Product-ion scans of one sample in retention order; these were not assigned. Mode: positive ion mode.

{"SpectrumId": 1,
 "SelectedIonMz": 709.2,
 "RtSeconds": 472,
 "peak_list": [[297.1, 62], [307.1, 68], [325.1, 79], [337.1, 176], [343.1, 87], [355.1, 852], [355.6, 68], [499.1, 999], [499.5, 111], [517.1, 305]]}

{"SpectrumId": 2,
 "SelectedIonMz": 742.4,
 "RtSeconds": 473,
 "peak_list": [[243.1, 143], [295.0, 999], [341.1, 168], [447.2, 136], [487.1, 167], [497.1, 201], [515.1, 657], [706.2, 153], [707.0, 228], [724.2, 178]]}

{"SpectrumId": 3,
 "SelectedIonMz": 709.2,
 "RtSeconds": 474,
 "peak_list": [[279.0, 115], [297.0, 83], [307.0, 115], [319.1, 94], [325.0, 108], [337.1, 158], [355.0, 999], [499.1, 940], [499.6, 107], [517.1, 340]]}

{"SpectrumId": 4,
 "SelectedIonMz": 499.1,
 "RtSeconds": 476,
 "peak_list": [[163.0, 763], [164.0, 162], [279.1, 30], [297.1, 44], [307.0, 85], [319.1, 999], [319.6, 85], [320.0, 121], [337.0, 52], [343.2, 34]]}

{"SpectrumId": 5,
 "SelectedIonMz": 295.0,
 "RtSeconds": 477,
 "peak_list": [[194.1, 494], [194.6, 22], [249.1, 999], [249.6, 59], [266.9, 559], [277.1, 257], [285.1, 888], [285.6, 38], [295.0, 882]]}

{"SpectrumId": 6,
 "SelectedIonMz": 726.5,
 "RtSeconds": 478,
 "peak_list": [[297.0, 38], [337.1, 149], [355.1, 874], [355.6, 77], [499.2, 265], [517.1, 496], [517.6, 51], [691.2, 61], [709.1, 999], [709.6, 110]]}

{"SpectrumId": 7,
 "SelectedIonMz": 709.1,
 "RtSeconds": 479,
 "peak_list": [[307.0, 67], [319.0, 75], [325.1, 87], [337.1, 245], [355.1, 921], [355.5, 71], [499.1, 999], [499.5, 111], [517.1, 407], [691.2, 59]]}

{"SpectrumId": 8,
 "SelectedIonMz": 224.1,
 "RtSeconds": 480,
 "peak_list": [[165.1, 47], [177.0, 12], [179.0, 8], [201.1, 7], [224.1, 999]]}

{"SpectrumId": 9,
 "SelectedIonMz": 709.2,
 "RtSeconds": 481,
 "peak_list": [[278.9, 137], [297.1, 124], [337.1, 357], [343.2, 63], [355.1, 999], [355.6, 61], [499.2, 684], [516.1, 73], [517.1, 421], [691.2, 120]]}

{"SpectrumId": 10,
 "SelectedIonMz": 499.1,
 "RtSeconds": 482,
 "peak_list": [[163.1, 999], [165.2, 148], [279.0, 105], [301.1, 68], [306.2, 122], [306.9, 148], [319.0, 583], [324.9, 78], [337.0, 114], [470.9, 83]]}

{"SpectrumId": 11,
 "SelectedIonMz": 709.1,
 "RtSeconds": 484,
 "peak_list": [[279.0, 112], [297.0, 200], [337.1, 431], [343.0, 152], [355.1, 999], [499.2, 751], [516.1, 338], [517.1, 550], [690.2, 233], [691.2, 573]]}

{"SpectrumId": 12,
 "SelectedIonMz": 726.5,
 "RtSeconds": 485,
 "peak_list": [[337.1, 119], [355.1, 625], [447.1, 176], [499.1, 221], [516.1, 78], [517.1, 297], [689.1, 50], [691.1, 167], [709.2, 999], [709.5, 134]]}

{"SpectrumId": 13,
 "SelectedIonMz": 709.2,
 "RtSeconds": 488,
 "peak_list": [[295.0, 799], [296.1, 999], [313.1, 328], [314.0, 623], [337.0, 229], [355.1, 916], [488.1, 226], [499.1, 724], [516.1, 270], [517.1, 447]]}

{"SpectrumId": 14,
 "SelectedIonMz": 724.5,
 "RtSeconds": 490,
 "peak_list": [[295.1, 328], [313.0, 152], [341.1, 62], [359.1, 82], [469.1, 144], [487.1, 168], [515.0, 999], [515.5, 108], [707.1, 292], [707.5, 44]]}

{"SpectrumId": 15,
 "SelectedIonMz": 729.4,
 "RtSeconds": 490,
 "peak_list": [[537.1, 129], [555.1, 243], [556.1, 66], [665.2, 102], [683.2, 268], [684.2, 73], [693.2, 278], [694.2, 108], [711.2, 999], [712.1, 285]]}

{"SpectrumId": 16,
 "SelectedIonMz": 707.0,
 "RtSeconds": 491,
 "peak_list": [[269.0, 56], [295.1, 999], [295.5, 85], [313.1, 442], [341.1, 159], [359.0, 77], [469.0, 156], [487.1, 139], [515.1, 441], [531.1, 98]]}

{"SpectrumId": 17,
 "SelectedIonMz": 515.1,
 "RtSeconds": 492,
 "peak_list": [[250.9, 87], [269.1, 101], [295.0, 999], [295.5, 74], [313.0, 706], [313.6, 40], [341.1, 76], [469.1, 80], [487.1, 75], [497.0, 36]]}

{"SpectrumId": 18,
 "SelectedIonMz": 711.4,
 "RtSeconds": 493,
 "peak_list": [[363.0, 52], [509.1, 84], [537.1, 533], [538.1, 59], [555.2, 220], [665.2, 453], [666.1, 92], [683.2, 109], [693.2, 999], [694.1, 168]]}

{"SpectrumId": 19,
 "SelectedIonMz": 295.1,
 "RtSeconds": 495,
 "peak_list": [[221.1, 89], [249.1, 870], [249.5, 85], [267.1, 426], [267.5, 31], [277.0, 402], [277.4, 26], [285.1, 673], [285.6, 32], [295.0, 999]]}

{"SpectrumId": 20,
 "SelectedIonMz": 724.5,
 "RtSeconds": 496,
 "peak_list": [[295.1, 234], [313.0, 97], [341.1, 122], [359.1, 83], [469.1, 107], [487.1, 119], [515.1, 999], [515.6, 79], [689.2, 27], [707.1, 251]]}

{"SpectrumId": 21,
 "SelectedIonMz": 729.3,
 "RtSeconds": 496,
 "peak_list": [[448.1, 229], [449.1, 260], [537.1, 157], [555.1, 296], [684.2, 171], [693.1, 494], [694.1, 198], [710.1, 157], [711.1, 999], [712.1, 333]]}

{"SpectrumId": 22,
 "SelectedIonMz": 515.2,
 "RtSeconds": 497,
 "peak_list": [[269.0, 100], [295.0, 999], [295.5, 91], [296.0, 64], [313.0, 731], [341.1, 107], [359.0, 91], [469.1, 117], [487.1, 172], [497.1, 88]]}

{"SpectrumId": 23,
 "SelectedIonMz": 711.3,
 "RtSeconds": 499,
 "peak_list": [[447.1, 163], [448.1, 76], [449.1, 99], [509.1, 87], [537.1, 548], [555.1, 203], [665.1, 591], [683.1, 78], [693.1, 999], [693.6, 73]]}

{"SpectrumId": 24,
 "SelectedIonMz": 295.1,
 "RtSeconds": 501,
 "peak_list": [[205.1, 100], [220.9, 83], [239.0, 131], [249.0, 737], [249.4, 79], [267.0, 609], [277.0, 196], [285.0, 999], [285.5, 90], [295.0, 394]]}

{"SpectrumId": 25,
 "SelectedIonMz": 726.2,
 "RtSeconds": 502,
 "peak_list": [[273.0, 161], [447.1, 999], [447.6, 96], [499.1, 142], [516.1, 120], [517.1, 212], [691.2, 690], [691.6, 73], [708.2, 65], [709.1, 146]]}

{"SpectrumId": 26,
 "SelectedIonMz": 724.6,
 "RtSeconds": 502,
 "peak_list": [[295.0, 371], [313.0, 91], [359.0, 57], [469.1, 151], [487.1, 126], [515.1, 999], [515.5, 116], [689.2, 66], [706.3, 70], [707.1, 396]]}

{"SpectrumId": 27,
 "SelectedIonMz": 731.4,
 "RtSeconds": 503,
 "peak_list": [[377.1, 554], [539.1, 133], [557.1, 215], [667.1, 132], [685.1, 427], [686.2, 231], [695.1, 238], [712.2, 254], [713.2, 999], [714.2, 378]]}

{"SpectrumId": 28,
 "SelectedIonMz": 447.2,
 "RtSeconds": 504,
 "peak_list": [[139.1, 228], [157.1, 223], [175.0, 125], [226.9, 85], [255.1, 95], [273.0, 999], [273.4, 79], [291.0, 568], [401.0, 125], [429.1, 161]]}

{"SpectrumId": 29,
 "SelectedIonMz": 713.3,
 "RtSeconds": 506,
 "peak_list": [[359.1, 223], [377.1, 306], [538.1, 399], [539.1, 551], [557.1, 215], [666.1, 331], [667.1, 553], [694.2, 688], [695.2, 999], [696.1, 147]]}

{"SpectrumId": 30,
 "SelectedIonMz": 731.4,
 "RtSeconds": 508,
 "peak_list": [[377.1, 416], [557.1, 290], [684.1, 212], [685.2, 336], [686.2, 143], [694.2, 240], [695.2, 207], [712.2, 875], [713.2, 999], [714.2, 222]]}

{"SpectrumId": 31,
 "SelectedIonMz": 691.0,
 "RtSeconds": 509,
 "peak_list": [[222.0, 29], [273.0, 50], [295.1, 167], [296.0, 104], [401.1, 54], [447.1, 999], [447.6, 63], [470.2, 64], [493.1, 37], [499.1, 29]]}

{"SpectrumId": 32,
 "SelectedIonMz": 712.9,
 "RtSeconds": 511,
 "peak_list": [[537.1, 329], [538.1, 481], [539.1, 169], [555.1, 186], [665.2, 205], [666.2, 487], [667.2, 244], [693.2, 360], [694.2, 999], [695.1, 468]]}

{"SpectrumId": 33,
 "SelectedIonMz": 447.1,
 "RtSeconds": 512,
 "peak_list": [[129.3, 219], [139.1, 168], [157.0, 169], [209.0, 229], [227.0, 301], [273.1, 867], [291.0, 932], [383.2, 197], [401.1, 999], [429.1, 934]]}

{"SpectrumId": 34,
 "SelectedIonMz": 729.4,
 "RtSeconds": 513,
 "peak_list": [[537.1, 139], [555.1, 330], [665.2, 203], [667.2, 96], [683.2, 439], [684.1, 114], [693.2, 215], [694.2, 129], [711.2, 999], [712.1, 345]]}

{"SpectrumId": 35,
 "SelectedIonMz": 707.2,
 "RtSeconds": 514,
 "peak_list": [[249.0, 62], [295.0, 999], [295.6, 61], [313.1, 77], [469.1, 21], [487.1, 130], [515.1, 302], [689.2, 33]]}

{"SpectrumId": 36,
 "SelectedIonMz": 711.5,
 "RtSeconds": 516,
 "peak_list": [[337.1, 269], [338.1, 148], [363.0, 127], [537.1, 629], [538.1, 96], [555.1, 225], [665.2, 592], [666.1, 139], [693.1, 999], [694.1, 218]]}

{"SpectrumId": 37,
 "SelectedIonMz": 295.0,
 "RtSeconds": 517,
 "peak_list": [[221.0, 57], [239.1, 37], [249.0, 999], [249.4, 87], [266.9, 868], [267.5, 40], [277.0, 209], [285.0, 701], [285.5, 38], [295.1, 898]]}

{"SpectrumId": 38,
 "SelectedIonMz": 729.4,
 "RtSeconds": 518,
 "peak_list": [[448.1, 143], [449.2, 132], [537.1, 180], [555.1, 243], [667.3, 98], [683.1, 332], [693.1, 500], [693.6, 93], [711.1, 999], [712.1, 324]]}

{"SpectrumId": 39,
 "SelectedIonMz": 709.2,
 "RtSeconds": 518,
 "peak_list": [[295.0, 77], [296.0, 67], [337.1, 432], [355.1, 77], [447.1, 999], [447.6, 80], [499.1, 212], [516.0, 56], [517.1, 66], [691.1, 174]]}

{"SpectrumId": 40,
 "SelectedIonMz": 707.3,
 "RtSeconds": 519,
 "peak_list": [[295.0, 999], [295.5, 81], [313.2, 118], [323.0, 65], [341.1, 118], [487.1, 156], [497.1, 102], [515.0, 563], [515.5, 59], [689.2, 92]]}

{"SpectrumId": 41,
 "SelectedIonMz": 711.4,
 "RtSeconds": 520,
 "peak_list": [[447.1, 121], [448.1, 164], [537.1, 594], [538.1, 148], [555.1, 260], [665.1, 368], [666.1, 143], [683.2, 90], [693.2, 999], [694.1, 263]]}

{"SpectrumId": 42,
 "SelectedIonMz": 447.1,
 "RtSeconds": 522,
 "peak_list": [[139.1, 164], [157.2, 456], [209.0, 180], [226.9, 241], [255.0, 121], [273.0, 999], [291.1, 489], [401.1, 645], [419.1, 185], [429.1, 797]]}

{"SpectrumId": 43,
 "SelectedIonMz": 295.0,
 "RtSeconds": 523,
 "peak_list": [[249.0, 342], [266.1, 42], [267.0, 177], [277.0, 999], [277.5, 68], [278.2, 40], [279.7, 33], [285.1, 96], [295.0, 678]]}

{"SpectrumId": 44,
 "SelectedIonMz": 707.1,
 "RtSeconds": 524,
 "peak_list": [[203.0, 133], [295.1, 352], [299.0, 105], [313.1, 135], [323.1, 748], [341.0, 477], [377.1, 123], [469.1, 177], [515.1, 999], [689.2, 259]]}

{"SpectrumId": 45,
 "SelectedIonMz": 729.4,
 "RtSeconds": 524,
 "peak_list": [[537.1, 274], [555.1, 229], [665.2, 101], [667.1, 46], [683.2, 286], [684.1, 72], [693.1, 477], [694.2, 148], [711.2, 999], [712.2, 280]]}

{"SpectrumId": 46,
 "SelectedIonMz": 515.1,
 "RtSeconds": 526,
 "peak_list": [[203.0, 117], [295.0, 142], [299.0, 31], [313.1, 36], [323.0, 999], [323.5, 73], [324.1, 40], [341.0, 313], [377.2, 64], [497.1, 52]]}

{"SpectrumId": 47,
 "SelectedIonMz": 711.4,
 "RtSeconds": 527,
 "peak_list": [[447.1, 96], [448.1, 160], [537.1, 543], [538.0, 130], [555.1, 110], [665.1, 368], [666.1, 91], [683.1, 92], [693.2, 999], [694.1, 303]]}

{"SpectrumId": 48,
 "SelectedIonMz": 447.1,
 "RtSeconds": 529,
 "peak_list": [[129.2, 130], [139.1, 142], [157.1, 277], [227.0, 248], [245.0, 111], [273.0, 999], [291.0, 529], [383.1, 153], [401.0, 655], [429.1, 702]]}

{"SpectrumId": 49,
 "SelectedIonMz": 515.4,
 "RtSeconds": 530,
 "peak_list": [[203.0, 45], [295.0, 64], [313.1, 39], [323.1, 248], [324.0, 48], [341.1, 63], [377.1, 29], [498.2, 999], [499.1, 292], [499.5, 30]]}

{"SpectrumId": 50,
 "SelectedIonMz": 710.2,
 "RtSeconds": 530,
 "peak_list": [[337.0, 145], [339.0, 102], [355.1, 70], [447.1, 999], [448.0, 256], [483.2, 86], [499.1, 90], [517.1, 248], [691.2, 584], [693.1, 102]]}

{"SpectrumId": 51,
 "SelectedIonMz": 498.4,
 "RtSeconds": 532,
 "peak_list": [[144.2, 176], [184.1, 211], [264.1, 999], [265.1, 109], [306.1, 757], [307.1, 150], [324.1, 366], [452.1, 453], [453.2, 124], [480.2, 252]]}

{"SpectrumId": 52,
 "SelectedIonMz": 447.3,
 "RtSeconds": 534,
 "peak_list": [[129.2, 376], [139.2, 373], [157.0, 573], [175.0, 331], [227.0, 390], [273.0, 999], [291.0, 557], [383.0, 315], [401.1, 732], [429.1, 706]]}

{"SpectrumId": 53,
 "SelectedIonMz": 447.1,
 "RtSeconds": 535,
 "peak_list": [[157.1, 180], [175.1, 115], [209.0, 104], [227.0, 186], [273.0, 999], [273.4, 117], [291.0, 299], [347.1, 96], [401.1, 355], [429.1, 576]]}

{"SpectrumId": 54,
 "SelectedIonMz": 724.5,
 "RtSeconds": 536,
 "peak_list": [[295.0, 242], [323.0, 113], [341.0, 83], [469.1, 75], [487.0, 93], [497.1, 59], [515.1, 999], [515.5, 104], [689.2, 67], [707.1, 430]]}

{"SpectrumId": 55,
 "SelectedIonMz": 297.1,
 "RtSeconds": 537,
 "peak_list": [[103.4, 436], [147.1, 93], [163.1, 162], [175.1, 160], [177.1, 256], [191.0, 366], [235.0, 158], [251.1, 596], [279.1, 999], [297.0, 170]]}

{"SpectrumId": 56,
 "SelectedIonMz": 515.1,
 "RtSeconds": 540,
 "peak_list": [[202.9, 87], [251.0, 47], [269.1, 56], [295.1, 999], [295.5, 87], [313.0, 235], [323.1, 661], [323.5, 56], [341.0, 282], [497.1, 146]]}

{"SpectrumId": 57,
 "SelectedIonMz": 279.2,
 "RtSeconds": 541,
 "peak_list": [[103.4, 999], [125.2, 182], [133.3, 225], [175.1, 280], [177.0, 264], [189.8, 223], [191.1, 585], [251.0, 989], [251.3, 223], [252.0, 197]]}

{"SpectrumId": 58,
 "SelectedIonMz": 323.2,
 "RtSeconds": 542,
 "peak_list": [[163.1, 107], [222.1, 58], [232.9, 153], [266.9, 99], [277.1, 218], [278.9, 113], [280.9, 263], [295.0, 999], [295.9, 139], [323.1, 226]]}

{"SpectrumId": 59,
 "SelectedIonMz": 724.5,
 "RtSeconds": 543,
 "peak_list": [[295.1, 437], [323.0, 84], [341.0, 105], [469.0, 48], [487.1, 106], [515.1, 999], [515.5, 102], [689.2, 254], [707.1, 601], [707.5, 69]]}

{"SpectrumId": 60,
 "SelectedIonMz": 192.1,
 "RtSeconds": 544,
 "peak_list": [[133.2, 29], [146.0, 8], [161.1, 8], [163.1, 13], [172.9, 9], [175.2, 5], [192.1, 999]]}

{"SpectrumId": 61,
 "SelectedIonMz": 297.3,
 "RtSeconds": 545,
 "peak_list": [[103.3, 617], [135.2, 182], [177.1, 238], [191.0, 410], [195.1, 162], [235.2, 228], [251.1, 689], [277.9, 344], [279.1, 999], [297.1, 486]]}

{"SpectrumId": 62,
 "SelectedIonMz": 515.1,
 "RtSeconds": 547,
 "peak_list": [[203.0, 65], [269.0, 92], [295.0, 999], [295.5, 76], [297.0, 48], [313.0, 205], [323.1, 558], [323.5, 56], [341.1, 367], [497.2, 79]]}

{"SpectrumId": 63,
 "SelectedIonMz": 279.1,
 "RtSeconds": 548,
 "peak_list": [[103.3, 150], [133.2, 539], [167.1, 429], [191.1, 982], [193.1, 224], [225.1, 248], [249.9, 999], [250.2, 287], [250.9, 913], [251.9, 59]]}

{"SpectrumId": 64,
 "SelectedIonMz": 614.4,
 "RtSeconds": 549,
 "peak_list": [[175.1, 22], [231.0, 425], [231.4, 40], [232.0, 31], [405.1, 999], [405.6, 76], [406.1, 73], [579.1, 78], [597.0, 230], [597.5, 26]]}

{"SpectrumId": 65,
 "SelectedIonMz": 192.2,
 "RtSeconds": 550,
 "peak_list": [[163.1, 13], [173.0, 11], [192.1, 999]]}

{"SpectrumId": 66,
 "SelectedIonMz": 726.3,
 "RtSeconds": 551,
 "peak_list": [[295.0, 370], [296.0, 315], [447.0, 269], [498.1, 204], [515.1, 403], [516.1, 999], [517.1, 252], [691.1, 277], [708.1, 367], [709.1, 261]]}

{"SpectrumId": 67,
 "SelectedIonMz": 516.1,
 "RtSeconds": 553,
 "peak_list": [[295.1, 781], [296.0, 907], [314.0, 100], [323.1, 464], [324.0, 432], [341.0, 392], [342.0, 513], [497.1, 490], [498.1, 999], [498.6, 105]]}

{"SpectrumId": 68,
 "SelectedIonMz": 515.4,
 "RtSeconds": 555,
 "peak_list": [[295.1, 42], [313.1, 29], [323.0, 111], [341.1, 45], [497.1, 167], [498.2, 999], [499.1, 266], [499.6, 28]]}

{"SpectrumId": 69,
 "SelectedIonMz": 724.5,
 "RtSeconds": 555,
 "peak_list": [[295.0, 533], [323.1, 118], [341.0, 127], [405.0, 49], [487.1, 216], [497.1, 385], [515.1, 999], [515.5, 103], [706.1, 51], [707.1, 208]]}

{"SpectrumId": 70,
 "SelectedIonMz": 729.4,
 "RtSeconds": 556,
 "peak_list": [[519.1, 83], [537.1, 208], [555.1, 294], [665.2, 116], [683.2, 299], [684.1, 126], [693.1, 439], [694.3, 80], [711.1, 999], [712.1, 376]]}

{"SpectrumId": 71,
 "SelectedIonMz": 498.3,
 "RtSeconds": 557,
 "peak_list": [[184.1, 265], [264.0, 999], [265.0, 208], [306.1, 794], [307.1, 226], [323.0, 635], [324.1, 350], [341.0, 276], [452.2, 298], [480.2, 152]]}

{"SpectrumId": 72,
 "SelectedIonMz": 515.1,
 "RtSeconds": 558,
 "peak_list": [[295.0, 999], [295.5, 79], [313.0, 112], [323.0, 492], [323.5, 43], [341.1, 367], [341.6, 24], [487.1, 38], [497.1, 695], [497.6, 52]]}

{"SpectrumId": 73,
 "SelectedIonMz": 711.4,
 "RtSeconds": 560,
 "peak_list": [[509.1, 77], [537.1, 652], [538.0, 182], [555.1, 259], [649.2, 62], [665.2, 482], [666.2, 59], [683.2, 87], [693.2, 999], [694.1, 297]]}

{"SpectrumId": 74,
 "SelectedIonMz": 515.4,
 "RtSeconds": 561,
 "peak_list": [[203.0, 340], [295.1, 950], [313.1, 463], [322.1, 195], [323.1, 748], [341.0, 363], [487.1, 175], [497.1, 711], [498.1, 999], [499.1, 264]]}

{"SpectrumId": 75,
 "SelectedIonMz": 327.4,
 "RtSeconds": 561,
 "peak_list": [[133.2, 999], [134.2, 102], [177.1, 397], [221.1, 209], [239.1, 241], [265.0, 280], [283.1, 146], [309.1, 159], [311.1, 714], [327.2, 171]]}

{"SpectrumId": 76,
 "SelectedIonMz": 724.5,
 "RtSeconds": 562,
 "peak_list": [[295.0, 309], [323.1, 129], [341.0, 136], [447.1, 106], [487.1, 177], [497.1, 114], [515.1, 999], [515.6, 80], [689.1, 105], [707.1, 290]]}

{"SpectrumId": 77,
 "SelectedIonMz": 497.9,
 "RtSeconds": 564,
 "peak_list": [[144.1, 337], [264.0, 674], [295.0, 247], [306.1, 473], [307.1, 147], [323.1, 969], [324.2, 488], [341.1, 999], [451.1, 191], [480.3, 167]]}

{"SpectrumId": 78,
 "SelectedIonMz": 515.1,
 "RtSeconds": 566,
 "peak_list": [[203.0, 94], [295.0, 338], [295.5, 26], [305.0, 31], [313.1, 79], [323.0, 999], [323.5, 74], [341.0, 326], [377.1, 53], [497.1, 114]]}

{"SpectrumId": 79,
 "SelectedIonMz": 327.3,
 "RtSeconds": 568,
 "peak_list": [[133.2, 999], [133.7, 92], [177.1, 536], [221.1, 242], [239.1, 258], [265.1, 147], [283.1, 156], [309.1, 205], [311.1, 279], [327.1, 128]]}

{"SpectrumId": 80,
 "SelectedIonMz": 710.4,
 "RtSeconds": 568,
 "peak_list": [[273.0, 608], [321.1, 239], [337.1, 205], [447.1, 977], [499.1, 444], [500.1, 189], [517.1, 558], [675.1, 999], [691.2, 279], [693.1, 288]]}

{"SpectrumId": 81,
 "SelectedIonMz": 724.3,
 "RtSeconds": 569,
 "peak_list": [[295.0, 146], [321.1, 50], [323.1, 127], [341.0, 45], [487.0, 49], [515.1, 999], [515.6, 79], [689.2, 84], [706.4, 61], [707.1, 430]]}

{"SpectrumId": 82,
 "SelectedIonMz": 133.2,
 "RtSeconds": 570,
 "peak_list": [[89.0, 572], [89.5, 999], [90.0, 41]]}

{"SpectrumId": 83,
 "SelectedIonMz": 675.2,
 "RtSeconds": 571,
 "peak_list": [[273.1, 94], [291.0, 42], [321.1, 302], [321.5, 26], [337.1, 248], [429.0, 23], [447.1, 999], [447.6, 67]]}

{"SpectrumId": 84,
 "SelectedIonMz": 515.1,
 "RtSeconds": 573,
 "peak_list": [[203.0, 61], [251.2, 81], [295.0, 999], [295.5, 75], [323.0, 792], [323.5, 69], [339.1, 66], [341.1, 302], [487.2, 66], [497.1, 237]]}

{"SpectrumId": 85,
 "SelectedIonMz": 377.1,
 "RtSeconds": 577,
 "peak_list": [[179.0, 92], [185.0, 223], [197.0, 124], [215.0, 999], [215.5, 80], [331.1, 148], [359.1, 520], [359.6, 50], [360.0, 33], [377.0, 118]]}

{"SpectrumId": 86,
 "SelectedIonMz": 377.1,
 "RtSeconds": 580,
 "peak_list": [[179.0, 67], [185.0, 235], [197.0, 157], [215.0, 999], [215.5, 66], [216.0, 67], [331.1, 183], [359.1, 635], [360.0, 133], [377.1, 225]]}

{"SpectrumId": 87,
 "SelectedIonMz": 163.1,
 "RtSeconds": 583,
 "peak_list": [[133.4, 169], [135.1, 152], [145.1, 999], [145.6, 60], [163.1, 107]]}

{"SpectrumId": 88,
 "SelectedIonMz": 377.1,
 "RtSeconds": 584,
 "peak_list": [[179.0, 110], [185.0, 381], [197.1, 170], [215.0, 999], [215.5, 73], [331.1, 125], [359.1, 597], [359.6, 36], [360.1, 28], [377.0, 124]]}

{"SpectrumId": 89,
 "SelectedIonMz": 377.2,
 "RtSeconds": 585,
 "peak_list": [[184.9, 57], [197.1, 19], [215.0, 133], [215.4, 13], [215.9, 21], [253.1, 7], [322.9, 7], [359.1, 28], [360.1, 7], [377.1, 999]]}

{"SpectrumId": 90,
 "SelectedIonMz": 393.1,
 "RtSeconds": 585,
 "peak_list": [[133.2, 41], [194.9, 321], [272.1, 250], [277.1, 492], [324.2, 64], [335.3, 228], [348.0, 47], [375.1, 999], [375.6, 57], [381.6, 473]]}

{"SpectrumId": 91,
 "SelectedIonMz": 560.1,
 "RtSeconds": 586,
 "peak_list": [[163.1, 999], [163.8, 76], [266.1, 137], [355.1, 257], [356.1, 293], [357.1, 113], [382.1, 67], [430.9, 92], [454.1, 85], [543.4, 48]]}

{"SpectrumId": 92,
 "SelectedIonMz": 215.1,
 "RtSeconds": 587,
 "peak_list": [[197.1, 999], [197.5, 49]]}

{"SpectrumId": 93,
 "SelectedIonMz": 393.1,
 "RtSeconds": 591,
 "peak_list": [[205.1, 495], [213.0, 364], [266.8, 475], [317.3, 396], [369.1, 344], [381.5, 397], [386.8, 329], [390.0, 999], [390.3, 357], [393.2, 477]]}

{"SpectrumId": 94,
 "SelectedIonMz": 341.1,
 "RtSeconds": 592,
 "peak_list": [[133.2, 139], [177.2, 89], [191.1, 84], [235.0, 224], [297.1, 97], [322.0, 197], [323.1, 305], [324.1, 999], [324.6, 84], [341.1, 262]]}

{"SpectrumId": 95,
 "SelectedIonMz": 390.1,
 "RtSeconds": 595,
 "peak_list": [[388.8, 789], [389.6, 999], [390.0, 53]]}

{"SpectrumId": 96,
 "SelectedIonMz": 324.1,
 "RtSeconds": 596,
 "peak_list": [[123.1, 190], [133.2, 95], [220.8, 239], [221.2, 102], [250.9, 105], [264.0, 999], [264.4, 107], [294.8, 110], [305.1, 357], [323.9, 146]]}

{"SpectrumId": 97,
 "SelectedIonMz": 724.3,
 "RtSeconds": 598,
 "peak_list": [[295.0, 997], [339.0, 474], [340.0, 599], [341.0, 234], [487.1, 248], [513.0, 580], [514.1, 961], [515.0, 999], [515.5, 109], [707.2, 310]]}

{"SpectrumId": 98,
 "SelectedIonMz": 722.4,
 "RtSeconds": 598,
 "peak_list": [[293.0, 21], [321.0, 160], [339.0, 999], [339.5, 90], [340.1, 40], [513.0, 861], [513.4, 111], [514.0, 35]]}

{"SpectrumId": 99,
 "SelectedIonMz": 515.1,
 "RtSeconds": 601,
 "peak_list": [[295.0, 310], [321.0, 85], [322.0, 208], [323.0, 68], [339.0, 396], [340.0, 999], [340.5, 91], [341.0, 163], [496.1, 99], [497.1, 60]]}

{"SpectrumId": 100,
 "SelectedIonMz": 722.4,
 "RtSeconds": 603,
 "peak_list": [[293.0, 21], [321.0, 138], [339.0, 883], [339.5, 76], [513.0, 999], [513.5, 92], [514.0, 25]]}

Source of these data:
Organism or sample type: Heteropterys umbellata
Mass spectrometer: Amazon SL (Bruker Daltonics amaZon series)
Method: LC-MS/MS positive ESI, C18, ion trap
Material: leaves
Setting: Sao , Brazil
Extract: ethanol-water (4:1)
Dataset: Heteropterys umbellata (Malpighiaceae) plant extracts
Keywords: Malpighiaceae, Plants, Untargeted
